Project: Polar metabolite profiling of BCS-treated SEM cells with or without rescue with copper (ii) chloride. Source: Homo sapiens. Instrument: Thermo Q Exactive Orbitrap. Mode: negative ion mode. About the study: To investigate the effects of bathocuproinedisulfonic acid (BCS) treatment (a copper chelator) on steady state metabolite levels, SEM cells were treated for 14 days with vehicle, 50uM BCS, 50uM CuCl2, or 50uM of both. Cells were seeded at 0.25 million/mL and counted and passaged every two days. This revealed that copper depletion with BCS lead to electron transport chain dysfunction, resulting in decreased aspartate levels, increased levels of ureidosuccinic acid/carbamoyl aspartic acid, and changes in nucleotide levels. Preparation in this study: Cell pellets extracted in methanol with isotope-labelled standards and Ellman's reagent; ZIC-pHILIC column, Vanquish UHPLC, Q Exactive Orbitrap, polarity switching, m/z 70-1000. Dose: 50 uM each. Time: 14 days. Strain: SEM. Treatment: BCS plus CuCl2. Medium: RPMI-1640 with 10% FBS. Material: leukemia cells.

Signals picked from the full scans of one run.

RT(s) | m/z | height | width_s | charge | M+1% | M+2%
420 | 299.041 | 3.0e5 | 22 | - | - | -
420 | 560.990 | 2.0e5 | 6 | - | - | -
420 | 361.628 | 1.6e5 | 7 | - | - | -
420 | 246.067 | 1.5e5 | 3 | - | - | -
420 | 553.003 | 1.4e5 | 4 | - | - | -
420 | 263.041 | 1.8e6 | 13 | - | - | -
420 | 201.041 | 1.2e6 | 9 | - | - | -
420 | 287.041 | 1.1e6 | 7 | 1 | 13 | 60
420 | 247.063 | 1.0e6 | 6 | - | - | -
420 | 525.008 | 9.2e5 | 5 | 1 | 29 | -
420 | 288.975 | 8.3e5 | 4 | - | - | -
420 | 247.027 | 7.8e5 | 4 | - | - | -
420 | 73.029 | 7.4e5 | 9 | - | - | -
420 | 752.977 | 7.1e5 | 7 | 1 | 37 | -
420 | 158.014 | 6.6e5 | 7 | - | - | -
420 | 377.073 | 6.5e5 | 9 | - | - | -
420 | 202.041 | 6.0e5 | 4 | - | - | -
420 | 91.249 | 5.9e5 | 7 | - | - | -
420 | 301.038 | 5.8e5 | 6 | - | - | -
420 | 317.032 | 5.6e5 | 7 | - | - | -
420 | 122.007 | 5.6e5 | 10 | - | - | -
420 | 301.057 | 5.5e5 | 9 | - | - | -
420 | 386.973 | 5.2e5 | 9 | - | - | -
420 | 315.072 | 4.9e5 | 7 | - | - | -
420 | 161.046 | 4.8e5 | 12 | - | - | -
420 | 235.046 | 4.5e5 | 5 | - | - | -
420 | 378.989 | 4.3e5 | 7 | - | - | -
420 | 175.025 | 4.0e5 | 24 | - | - | -
420 | 285.025 | 3.9e5 | 4 | - | - | -
420 | 331.068 | 3.7e5 | 28 | - | - | -
420 | 291.008 | 3.7e5 | 3 | - | - | -
420 | 116.035 | 3.7e5 | 16 | - | - | -
420 | 105.019 | 3.6e5 | 18 | - | - | -
420 | 303.073 | 3.5e5 | 8 | - | - | -
420 | 347.043 | 3.3e5 | 6 | - | - | -
420 | 248.021 | 3.2e5 | 9 | - | - | -
420 | 114.020 | 3.2e5 | 6 | - | - | -
420 | 251.004 | 3.2e5 | 6 | - | - | -
420 | 152.035 | 3.0e5 | 7 | - | - | -
420 | 108.003 | 2.9e5 | 12 | - | - | -
420 | 233.067 | 2.8e5 | 7 | - | - | -
420 | 306.027 | 2.7e5 | 7 | - | - | -
420 | 106.996 | 2.6e5 | 47 | - | - | -
420 | 360.067 | 2.3e5 | 8 | - | - | -
420 | 387.058 | 2.2e5 | 19 | - | - | -
420 | 328.036 | 2.2e5 | 4 | - | - | -
420 | 343.068 | 2.1e5 | 16 | - | - | -
420 | 343.012 | 2.0e5 | 4 | - | - | -
420 | 534.993 | 1.9e5 | 4 | - | - | -
420 | 528.009 | 1.9e5 | 6 | - | - | -
420 | 325.038 | 1.6e5 | 6 | - | - | -
420 | 240.012 | 1.6e5 | 9 | - | - | -
421 | 317.052 | 1.7e6 | 10 | 1 | 20 | 56
421 | 289.057 | 8.0e5 | 10 | 1 | 31 | 75
421 | 357.521 | 6.4e5 | 6 | 2 | 44 | -
421 | 333.027 | 2.1e5 | 5 | - | - | -
421 | 490.905 | 2.0e5 | 7 | - | - | -
421 | 347.063 | 2.0e5 | 7 | - | - | -
421 | 353.053 | 1.7e5 | 6 | - | - | -
421 | 150.002 | 2.0e6 | 9 | - | - | -
421 | 293.052 | 1.9e6 | 8 | 1 | 11 | -
421 | 329.052 | 1.6e6 | 9 | 1 | 14 | -
421 | 205.035 | 1.5e6 | 9 | - | - | -
421 | 605.036 | 1.4e6 | 6 | 1 | 35 | -
421 | 83.014 | 9.8e5 | 9 | - | - | -
421 | 172.025 | 9.5e5 | 9 | - | - | -
421 | 277.057 | 8.9e5 | 10 | - | - | -
421 | 189.041 | 7.8e5 | 10 | - | - | -
421 | 291.036 | 6.7e5 | 9 | - | - | -
421 | 247.046 | 6.5e5 | 21 | - | - | -
421 | 171.030 | 5.5e5 | 12 | - | - | -
421 | 215.056 | 5.4e5 | 9 | - | - | -
421 | 85.029 | 5.4e5 | 12 | - | - | -
421 | 273.062 | 4.3e5 | 9 | - | - | -
421 | 243.051 | 4.3e5 | 8 | - | - | -
421 | 221.067 | 3.9e5 | 6 | - | - | -
421 | 297.026 | 3.8e5 | 9 | - | - | -
421 | 193.036 | 3.7e5 | 6 | - | - | -
421 | 782.950 | 3.6e5 | 12 | - | - | -
421 | 369.064 | 3.5e5 | 4 | - | - | -
421 | 313.057 | 3.3e5 | 6 | - | - | -
421 | 211.025 | 3.0e5 | 9 | - | - | -
421 | 171.066 | 2.7e5 | 35 | - | - | -
421 | 72.993 | 2.2e5 | 10 | - | - | -
421 | 157.025 | 2.1e5 | 7 | - | - | -
421 | 237.062 | 2.0e5 | 9 | - | - | -
421 | 242.067 | 2.0e5 | 6 | - | - | -
421 | 615.024 | 2.0e5 | 4 | - | - | -
421 | 594.980 | 1.9e5 | 44 | - | - | -
421 | 361.079 | 1.9e5 | 22 | - | - | -
421 | 259.130 | 1.9e5 | 18 | - | - | -
421 | 243.016 | 1.7e5 | 7 | - | - | -
421 | 513.028 | 1.5e5 | 7 | - | - | -
421 | 341.052 | 1.5e5 | 10 | - | - | -
421 | 373.022 | 1.5e5 | 6 | - | - | -
421 | 382.973 | 1.3e5 | 4 | - | - | -
421 | 385.078 | 1.2e5 | 6 | - | - | -
421 | 255.014 | 1.2e5 | 4 | - | - | -
421 | 354.012 | 1.0e5 | 22 | - | - | -
423 | 607.034 | 1.9e6 | 7 | 1 | 30 | 13
423 | 415.052 | 1.7e6 | 7 | 1 | 18 | -
423 | 275.041 | 1.3e6 | 10 | 1 | 15 | -
423 | 245.030 | 6.3e5 | 11 | - | - | -
423 | 629.018 | 3.3e5 | 7 | - | - | -
423 | 311.041 | 3.3e5 | 12 | - | - | -
423 | 333.083 | 2.4e5 | 11 | - | - | -
423 | 333.046 | 1.6e5 | 6 | - | - | -
423 | 471.078 | 1.5e5 | 6 | - | - | -
423 | 627.022 | 1.3e5 | 6 | - | - | -
423 | 169.051 | 1.8e6 | 10 | 1 | 13 | -
423 | 217.035 | 1.1e6 | 10 | - | - | -
423 | 359.062 | 8.9e5 | 19 | - | - | -
423 | 153.056 | 7.4e5 | 9 | - | - | -
423 | 71.014 | 6.6e5 | 10 | - | - | -
423 | 336.065 | 5.3e5 | 10 | - | - | -
423 | 137.024 | 5.3e5 | 10 | - | - | -
423 | 167.035 | 5.0e5 | 9 | - | - | -
423 | 527.007 | 4.9e5 | 6 | - | - | -
423 | 135.045 | 4.7e5 | 10 | - | - | -
423 | 177.041 | 4.1e5 | 15 | - | - | -
423 | 123.045 | 3.7e5 | 10 | - | - | -
423 | 111.045 | 3.7e5 | 9 | - | - | -
423 | 174.041 | 3.6e5 | 6 | - | - | -
423 | 207.051 | 3.2e5 | 13 | - | - | -
423 | 242.024 | 3.0e5 | 7 | - | - | -
423 | 397.059 | 2.8e5 | 5 | - | - | -
423 | 153.019 | 2.6e5 | 10 | - | - | -
423 | 109.029 | 2.4e5 | 9 | - | - | -
423 | 277.991 | 2.3e5 | 4 | - | - | -
423 | 373.078 | 2.3e5 | 17 | - | - | -
423 | 323.040 | 2.0e5 | 6 | - | - | -
423 | 405.068 | 2.0e5 | 10 | - | - | -
423 | 264.044 | 2.0e5 | 11 | - | - | -
423 | 303.045 | 2.0e5 | 16 | - | - | -
423 | 309.985 | 1.9e5 | 15 | - | - | -
423 | 516.996 | 1.8e5 | 9 | - | - | -
423 | 355.067 | 1.5e5 | 9 | - | - | -
423 | 237.004 | 1.5e5 | 6 | - | - | -
423 | 357.047 | 1.4e5 | 16 | - | - | -
423 | 265.057 | 1.4e5 | 47 | - | - | -
423 | 452.123 | 1.4e5 | 4 | - | - | -
423 | 435.999 | 1.3e5 | 4 | - | - | -
423 | 378.076 | 1.2e5 | 4 | - | - | -
424 | 403.052 | 7.7e5 | 6 | - | - | -
424 | 359.986 | 7.3e5 | 8 | 1 | 17 | -
424 | 389.073 | 3.8e5 | 10 | - | - | -
424 | 331.012 | 3.2e5 | 6 | - | - | -
424 | 437.034 | 2.4e5 | 5 | - | - | -
424 | 441.048 | 1.6e5 | 6 | - | - | -
424 | 309.083 | 1.6e5 | 12 | - | - | -
424 | 259.046 | 1.8e6 | 22 | 1 | 12 | -
424 | 231.051 | 1.2e6 | 20 | - | - | -
424 | 316.740 | 1.1e6 | 4 | - | - | -
424 | 263.997 | 1.0e6 | 6 | 1 | 11 | -
424 | 381.970 | 8.9e5 | 9 | - | - | -
424 | 257.030 | 5.3e5 | 13 | - | - | -
424 | 556.983 | 5.2e5 | 5 | 1 | 34 | -
424 | 125.024 | 5.2e5 | 9 | - | - | -
424 | 151.026 | 4.9e5 | 9 | - | - | -
424 | 319.067 | 4.5e5 | 13 | - | - | -
424 | 318.738 | 4.2e5 | 4 | - | - | -
424 | 271.046 | 4.2e5 | 14 | - | - | -
424 | 433.063 | 4.0e5 | 9 | - | - | -
424 | 139.040 | 3.6e5 | 9 | - | - | -
424 | 143.071 | 3.4e5 | 69 | - | - | -
424 | 637.010 | 3.1e5 | 9 | 1 | 33 | -
424 | 273.025 | 2.8e5 | 9 | - | - | -
424 | 109.066 | 2.8e5 | 9 | - | - | -
424 | 369.003 | 2.8e5 | 23 | - | - | -
424 | 361.022 | 2.8e5 | 6 | - | - | -
424 | 389.819 | 2.8e5 | 8 | - | - | -
424 | 215.838 | 2.6e5 | 9 | - | - | -
424 | 472.020 | 2.6e5 | 8 | - | - | -
424 | 180.990 | 2.1e5 | 22 | - | - | -
424 | 577.060 | 2.1e5 | 10 | - | - | -
424 | 345.047 | 1.9e5 | 13 | - | - | -
424 | 163.077 | 1.8e5 | 58 | - | - | -
424 | 369.047 | 1.6e5 | 19 | - | - | -
424 | 431.064 | 1.5e5 | 6 | - | - | -
424 | 254.997 | 1.5e5 | 7 | - | - | -
424 | 325.057 | 1.5e5 | 9 | - | - | -
424 | 182.989 | 1.4e5 | 12 | - | - | -
424 | 375.057 | 1.3e5 | 6 | - | - | -
426 | 505.060 | 5.4e5 | 7 | 1 | 24 | -
426 | 263.018 | 3.4e5 | 7 | - | - | -
426 | 501.088 | 2.7e5 | 7 | - | - | -
426 | 395.035 | 1.8e5 | 41 | - | - | -
426 | 593.055 | 1.4e5 | 6 | - | - | -
426 | 152.996 | 1.3e6 | 9 | - | - | -
426 | 183.000 | 1.1e6 | 28 | - | - | -
426 | 387.821 | 6.2e5 | 5 | - | - | -
426 | 321.019 | 3.7e5 | 7 | - | - | -
426 | 337.022 | 3.3e5 | 62 | - | - | -
426 | 253.035 | 2.6e5 | 12 | - | - | -
426 | 658.991 | 2.5e5 | 6 | - | - | -
426 | 153.992 | 2.2e5 | 6 | - | - | -
426 | 122.025 | 2.1e5 | 61 | - | - | -
426 | 155.046 | 2.1e5 | 13 | - | - | -
426 | 338.975 | 1.7e5 | 10 | - | - | -
426 | 241.217 | 1.6e5 | 7 | - | - | -
